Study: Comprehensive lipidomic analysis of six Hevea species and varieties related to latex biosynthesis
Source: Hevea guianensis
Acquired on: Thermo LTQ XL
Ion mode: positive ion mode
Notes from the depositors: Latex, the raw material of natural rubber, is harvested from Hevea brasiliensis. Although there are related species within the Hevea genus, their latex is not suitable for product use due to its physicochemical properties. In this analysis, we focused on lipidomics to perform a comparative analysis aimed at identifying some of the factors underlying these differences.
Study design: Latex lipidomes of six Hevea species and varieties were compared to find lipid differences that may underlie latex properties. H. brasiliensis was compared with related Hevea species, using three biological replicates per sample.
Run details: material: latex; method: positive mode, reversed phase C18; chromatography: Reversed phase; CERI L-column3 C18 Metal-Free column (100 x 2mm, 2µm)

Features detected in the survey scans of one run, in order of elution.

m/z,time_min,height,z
431.3,28.30,6.7e3,-
1227.1,28.36,4.4e4,-
808.2,28.43,1.5e4,-
1229.1,28.50,4.8e4,1
1257.1,28.50,1.3e4,1
503.1,28.50,8.1e3,-
1005.3,28.50,7.6e3,-
950.8,28.57,9.4e4,1
978.9,28.57,4.7e4,-
1003.3,28.57,2.8e4,-
906.8,28.57,2.7e4,1
880.8,28.57,2.3e4,1
977.8,28.57,1.8e4,-
371.1,28.57,1.3e4,-
934.9,28.57,1.0e4,1
975.3,28.57,9.0e3,-
445.1,28.57,6.4e3,-
791.2,28.63,3.6e4,-
1260.4,28.70,9.8e3,1
894.8,28.70,8.0e3,1
281.1,28.70,7.3e3,-
1295.1,28.77,4.8e4,1
221.1,28.77,6.9e3,-
1004.9,28.83,1.2e5,1
1297.2,28.83,7.1e4,1
715.2,28.83,2.5e4,-
1325.2,28.83,1.8e4,1
1298.0,28.83,1.1e4,-
369.1,28.83,5.6e3,-
979.9,28.90,3.3e4,-
1079.3,28.90,1.7e4,1
908.9,28.90,1.6e4,1
1435.4,28.90,1.3e4,-
1335.9,28.90,1.0e4,-
1236.4,28.90,8.5e3,-
1272.9,28.90,6.8e3,-
884.3,28.97,2.3e4,-
1472.4,28.97,1.2e4,-
922.9,28.97,1.1e4,1
1273.9,28.97,9.0e3,-
